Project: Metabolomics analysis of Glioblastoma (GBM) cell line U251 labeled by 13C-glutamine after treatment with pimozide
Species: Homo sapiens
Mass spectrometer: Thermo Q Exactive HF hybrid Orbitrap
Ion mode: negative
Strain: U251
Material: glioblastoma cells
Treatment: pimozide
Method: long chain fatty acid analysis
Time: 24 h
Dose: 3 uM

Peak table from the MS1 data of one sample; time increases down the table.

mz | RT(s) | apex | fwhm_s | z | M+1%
411.349 | 1035 | 1.1e5 | 3 | 1 | 29
763.566 | 1035 | 2.6e5 | 3 | 1 | 46
777.582 | 1035 | 1.1e5 | 3 | 1 | 49
325.312 | 1036 | 3.2e5 | 8 | - | -
766.527 | 1036 | 2.1e5 | 4 | 1 | 45
395.244 | 1036 | 1.8e5 | 2 | 1 | 22
780.540 | 1036 | 9.9e4 | 3 | 1 | 41
706.505 | 1036 | 1.4e5 | 3 | 1 | 42
774.523 | 1038 | 9.8e4 | 4 | 1 | 42
750.528 | 1039 | 9.5e4 | 5 | 1 | 43
716.534 | 1040 | 3.7e5 | 3 | 1 | 46
730.551 | 1040 | 2.5e5 | 3 | 1 | 46
482.452 | 1041 | 1.3e5 | 3 | - | -
747.568 | 1042 | 3.3e5 | 3 | 1 | 46
761.585 | 1042 | 1.4e5 | 3 | - | -
349.312 | 1042 | 1.1e5 | 4 | - | -
552.184 | 1042 | 1.1e5 | 3 | 1 | 23
756.522 | 1042 | 3.0e5 | 3 | 1 | 45
770.544 | 1042 | 1.1e5 | 2 | 1 | 46
794.558 | 1044 | 9.0e4 | 3 | 1 | 48
399.327 | 1044 | 1.2e5 | 3 | 1 | 32
381.338 | 1044 | 9.3e4 | 4 | - | -
498.453 | 1045 | 1.6e5 | 3 | 1 | 34
357.301 | 1045 | 3.6e5 | 3 | 1 | 24
719.501 | 1046 | 1.3e5 | 4 | 1 | 42
725.509 | 1046 | 1.3e5 | 4 | - | -
726.513 | 1046 | 1.3e5 | 4 | 1 | 38
489.278 | 1046 | 3.1e5 | 7 | 1 | 31
459.327 | 1047 | 1.7e5 | 3 | 1 | 33
786.532 | 1047 | 1.6e5 | 7 | 1 | 48
773.520 | 1047 | 1.5e5 | 7 | - | -
772.516 | 1048 | 3.3e5 | 6 | - | -
770.501 | 1048 | 2.3e5 | 3 | 1 | 43
784.512 | 1048 | 9.7e4 | 3 | 1 | 56
760.517 | 1049 | 4.5e5 | 3 | - | -
762.522 | 1049 | 9.0e4 | 4 | 1 | 33
761.519 | 1050 | 1.9e5 | 3 | - | -
697.492 | 1050 | 2.0e5 | 2 | 1 | 44
364.322 | 1051 | 2.5e5 | 3 | 1 | 27
538.449 | 1052 | 9.1e4 | 2 | 1 | 35
653.465 | 1052 | 1.1e5 | 6 | 1 | 39
411.348 | 1054 | 1.3e5 | 3 | - | -
742.550 | 1054 | 1.8e5 | 3 | 1 | 46
756.567 | 1054 | 9.9e4 | 4 | 1 | 44
744.568 | 1055 | 2.0e5 | 5 | 1 | 43
383.317 | 1056 | 3.9e5 | 3 | 1 | 27
405.299 | 1057 | 9.6e4 | 3 | 1 | 27
443.248 | 1059 | 3.3e5 | 5 | 1 | 36
397.333 | 1060 | 2.8e5 | 3 | 1 | 31
339.327 | 1060 | 2.2e5 | 10 | - | -
752.530 | 1061 | 1.8e5 | 7 | - | -
745.516 | 1061 | 1.1e5 | 8 | 1 | 42
773.520 | 1063 | 3.7e5 | 11 | - | -
786.532 | 1063 | 3.7e5 | 12 | 1 | 47
413.343 | 1064 | 1.0e5 | 3 | 1 | 32
760.562 | 1068 | 1.3e5 | 2 | 1 | 45
512.469 | 1068 | 1.6e5 | 3 | 1 | 36
540.464 | 1068 | 9.4e4 | 3 | 1 | 37
763.602 | 1068 | 2.1e5 | 3 | 1 | 48
749.586 | 1069 | 4.9e5 | 3 | 1 | 47
526.448 | 1069 | 1.6e5 | 3 | 1 | 37
722.537 | 1070 | 1.2e5 | 3 | 1 | 45
708.521 | 1070 | 2.9e5 | 3 | 1 | 40
425.364 | 1073 | 1.5e5 | 3 | 1 | 27
409.335 | 1073 | 1.6e5 | 3 | 1 | 23
411.349 | 1074 | 2.1e5 | 3 | 1 | 29
655.423 | 1075 | 1.8e5 | 4 | 1 | 42
736.516 | 1075 | 1.5e5 | 3 | 1 | 44
776.539 | 1076 | 3.7e5 | 18 | 1 | 30
409.311 | 1078 | 2.9e5 | 2 | 1 | 31
612.523 | 1078 | 2.8e5 | 2 | 1 | 42
660.462 | 1078 | 1.0e5 | 5 | 1 | 45
598.506 | 1078 | 6.4e5 | 2 | 1 | 39
618.452 | 1078 | 1.5e5 | 3 | 1 | 35
499.401 | 1078 | 1.2e5 | 3 | 1 | 34
473.282 | 1079 | 2.0e5 | 7 | 1 | 30
485.385 | 1079 | 3.6e5 | 3 | 1 | 31
790.553 | 1079 | 1.8e5 | 14 | 1 | 43
215.093 | 1079 | 1.4e5 | 8 | - | -
760.561 | 1079 | 6.3e5 | 3 | 1 | 42
393.299 | 1079 | 4.4e5 | 2 | 1 | 22
407.315 | 1079 | 1.6e5 | 2 | 1 | 26
293.176 | 1079 | 1.3e5 | 7 | - | -
245.103 | 1079 | 1.2e5 | 6 | - | -
743.527 | 1079 | 1.2e5 | 5 | - | -
782.537 | 1079 | 1.2e5 | 5 | 1 | 53
694.285 | 1079 | 3.0e5 | 2 | 1 | 32
714.556 | 1079 | 1.4e5 | 3 | 1 | 46
792.558 | 1079 | 1.3e5 | 6 | - | -
764.520 | 1079 | 1.6e5 | 5 | 1 | 48
758.537 | 1080 | 2.5e5 | 4 | 1 | 53
794.573 | 1080 | 1.8e5 | 5 | - | -
363.327 | 1080 | 6.1e5 | 4 | 1 | 27
431.315 | 1080 | 2.2e5 | 3 | 1 | 27
798.529 | 1080 | 1.9e5 | 4 | - | -
475.360 | 1080 | 1.3e5 | 4 | - | -
412.352 | 1080 | 1.3e5 | 3 | 1 | 15
411.349 | 1081 | 4.5e5 | 3 | - | -
485.274 | 1081 | 1.9e5 | 3 | 1 | 43
479.336 | 1081 | 1.4e5 | 3 | - | -
